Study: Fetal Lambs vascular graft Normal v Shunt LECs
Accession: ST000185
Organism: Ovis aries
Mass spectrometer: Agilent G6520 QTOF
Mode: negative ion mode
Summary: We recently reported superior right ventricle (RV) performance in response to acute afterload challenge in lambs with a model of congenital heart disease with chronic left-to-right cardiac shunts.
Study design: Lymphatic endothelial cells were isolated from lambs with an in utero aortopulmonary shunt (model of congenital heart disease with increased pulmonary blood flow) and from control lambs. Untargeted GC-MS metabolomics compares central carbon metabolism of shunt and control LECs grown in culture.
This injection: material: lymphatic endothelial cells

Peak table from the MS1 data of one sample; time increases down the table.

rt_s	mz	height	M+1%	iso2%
180	436.278	2.5e3	-	-
180	473.211	2.4e3	31	-
181	479.299	3.6e3	-	-
181	480.307	2.7e3	-	-
181	284.164	2.0e3	-	-
182	125.023	1.7e3	-	-
183	495.332	3.2e3	-	-
183	425.361	2.4e3	-	-
183	250.144	2.0e3	-	-
183	439.376	1.6e3	-	-
183	445.193	1.3e3	-	-
184	339.108	1.5e3	-	-
184	445.199	1.4e3	-	-
185	367.357	4.3e3	-	-
185	146.082	3.1e3	-	-
185	411.346	2.1e3	-	-
185	183.010	2.0e3	-	-
185	414.813	1.3e3	-	-
186	251.131	2.4e3	-	-
186	355.282	2.1e3	-	-
186	363.325	1.9e3	-	-
186	334.145	1.4e3	-	-
186	389.337	1.3e3	-	-
187	387.325	3.3e3	-	-
187	397.331	2.6e3	27	-
187	353.339	1.3e3	-	-
188	341.269	3.8e3	-	-
188	237.116	2.7e3	-	-
188	370.129	2.6e3	-	-
188	299.148	2.6e3	-	-
188	342.271	1.6e3	-	-
188	527.390	1.6e3	-	-
189	371.137	3.8e3	-	-
189	394.193	1.9e3	-	-
189	958.971	1.6e3	-	-
189	445.182	1.5e3	-	-
190	368.120	4.6e3	-	-
190	437.255	3.5e3	-	-
190	342.157	2.8e3	-	-
190	369.299	2.6e3	-	-
190	323.170	1.6e3	-	-
190	284.162	1.6e3	-	-
190	361.309	1.4e3	-	-
191	359.293	2.6e3	-	-
191	357.277	2.5e3	-	-
191	483.308	1.4e3	-	-
192	499.363	3.8e3	39	-
192	374.175	3.8e3	-	-
192	313.236	2.5e3	-	-
192	333.280	2.5e3	-	-
192	193.026	2.1e3	-	-
192	355.278	1.7e3	-	-
192	202.988	1.6e3	-	-
192	439.265	1.6e3	-	-
192	324.080	1.5e3	-	-
192	149.044	1.5e3	-	-
192	383.170	1.5e3	-	-
193	235.004	3.7e3	-	-
193	211.080	2.3e3	-	-
193	471.331	2.0e3	47	-
193	485.344	1.7e3	42	-
194	408.208	2.7e3	-	-
194	217.979	2.1e3	-	-
194	131.034	1.9e3	-	-
195	307.263	3.4e3	27	-
195	138.020	2.6e3	-	-
195	405.320	2.3e3	30	-
195	909.547	1.5e3	57	-
196	422.324	2.2e3	-	-
196	911.564	2.2e3	53	-
196	284.165	1.9e3	-	-
197	379.250	2.8e3	-	-
197	913.577	1.4e3	48	-
198	463.326	3.8e3	36	-
198	240.913	2.5e3	-	-
198	242.911	1.6e3	-	-
198	461.287	1.5e3	-	-
199	295.259	3.0e3	-	-
200	871.535	3.6e3	53	29
200	443.296	1.9e3	41	-
200	115.070	1.7e3	-	-
201	242.965	4.7e3	-	-
201	193.029	2.2e3	-	-
202	857.519	2.7e3	52	-
202	859.532	1.6e3	46	-
202	978.978	1.6e3	-	-
203	195.068	3.9e3	-	-
203	229.054	3.6e3	-	-
203	861.548	2.1e3	60	-
203	202.029	1.4e3	-	-
203	283.030	1.3e3	-	-
204	388.187	2.3e3	-	-
204	195.135	1.9e3	-	-
204	251.200	1.8e3	-	-
204	394.291	1.4e3	-	-
205	435.296	2.1e3	-	-
205	377.286	1.9e3	-	-
205	295.129	1.7e3	-	-
205	443.289	1.7e3	-	-
205	293.192	1.7e3	-	-
